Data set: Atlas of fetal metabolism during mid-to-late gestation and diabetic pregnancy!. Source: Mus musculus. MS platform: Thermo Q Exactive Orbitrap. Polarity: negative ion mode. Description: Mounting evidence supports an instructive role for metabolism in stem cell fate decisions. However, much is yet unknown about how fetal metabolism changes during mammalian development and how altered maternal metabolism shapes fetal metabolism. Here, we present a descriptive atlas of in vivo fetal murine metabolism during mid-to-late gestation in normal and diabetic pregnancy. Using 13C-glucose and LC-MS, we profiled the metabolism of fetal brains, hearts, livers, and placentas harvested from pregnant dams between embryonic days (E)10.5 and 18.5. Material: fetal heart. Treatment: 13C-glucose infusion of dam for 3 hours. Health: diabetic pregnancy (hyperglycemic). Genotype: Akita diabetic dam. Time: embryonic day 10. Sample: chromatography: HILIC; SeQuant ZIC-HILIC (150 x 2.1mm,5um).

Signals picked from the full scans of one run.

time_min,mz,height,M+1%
0.43,166.081,1.2e4,-
0.49,166.059,1.6e4,-
0.71,101.059,3.0e5,-
0.77,166.038,1.0e4,-
0.94,101.059,3.1e5,-
0.94,182.996,2.4e4,-
0.94,166.110,1.4e4,-
1.11,166.060,2.6e4,-
1.11,166.023,1.0e4,-
1.16,182.937,7.5e4,-
1.22,79.955,3.8e4,-
1.28,182.935,8.8e4,-
1.28,182.897,5.3e4,-
1.42,428.206,3.5e5,-
1.47,212.177,4.3e5,-
1.47,77.589,4.2e5,-
1.47,473.280,4.1e5,-
1.47,484.987,4.0e5,-
1.47,121.572,3.6e5,-
1.52,667.278,3.1e5,-
1.56,277.216,4.3e5,-
1.56,279.162,4.2e5,-
1.56,91.243,4.2e5,-
1.56,198.161,3.8e5,-
1.56,323.294,3.7e5,-
1.56,399.310,3.4e5,-
1.56,77.477,3.4e5,-
1.61,355.284,4.2e5,-
1.61,282.279,4.0e5,-
1.61,177.137,3.9e5,-
1.61,221.153,3.8e5,-
1.65,277.143,3.8e5,-
1.65,70.066,3.0e5,-
1.70,307.212,3.7e5,-
1.70,227.037,3.5e5,-
1.70,295.081,3.2e5,-
1.74,197.117,4.4e5,-
1.74,182.117,3.6e5,-
1.74,324.217,3.1e5,-
1.74,149.608,3.0e5,-
1.74,153.091,2.6e5,-
1.74,489.138,2.2e5,-
1.79,259.154,4.0e5,-
1.79,299.185,3.8e5,-
1.79,225.112,2.5e5,-
1.79,195.065,2.3e5,-
1.83,139.075,3.6e5,-
1.83,278.295,3.5e5,-
1.83,198.148,3.0e5,-
1.88,228.159,4.4e5,-
1.88,241.107,3.4e5,-
1.88,167.070,3.2e5,-
1.88,193.049,2.9e5,-
1.88,102.054,2.6e5,-
1.88,191.128,2.3e5,-
1.88,257.102,1.8e5,-
1.92,179.033,4.3e5,-
1.92,215.091,4.0e5,-
1.92,189.112,3.8e5,-
1.92,240.123,3.8e5,-
1.92,211.096,3.6e5,-
1.92,197.081,3.6e5,-
1.92,301.119,3.6e5,-
1.92,175.133,3.5e5,-
1.92,245.139,3.3e5,-
1.92,213.075,3.2e5,-
1.92,275.149,3.2e5,-
1.92,205.107,3.0e5,-
1.92,259.117,2.9e5,-
1.92,315.180,2.8e5,-
1.92,177.054,2.7e5,-
1.92,449.134,2.7e5,-
1.92,281.102,2.7e5,-
1.92,111.044,1.9e5,-
1.97,175.096,4.0e5,-
1.97,201.075,3.8e5,-
1.97,301.128,3.7e5,-
1.97,214.107,3.6e5,-
1.97,261.133,3.5e5,-
1.97,203.127,3.3e5,-
1.97,171.065,3.1e5,-
1.97,117.090,3.0e5,-
1.97,271.154,3.0e5,-
1.97,153.054,3.0e5,-
1.97,289.128,3.0e5,-
1.97,297.097,2.8e5,-
1.97,166.013,2.5e5,-
1.97,125.059,1.8e5,-
2.07,190.053,3.8e5,-
2.07,97.028,1.3e5,-
2.07,673.404,9.7e4,-
2.11,103.038,3.7e5,-
2.11,163.013,3.1e5,-
2.11,161.080,1.0e5,-
2.16,206.021,2.9e5,-
2.16,176.045,1.4e5,-
2.26,301.047,3.7e5,-
2.26,167.056,2.6e5,-
2.26,220.177,1.9e5,-
2.26,193.016,1.9e5,-
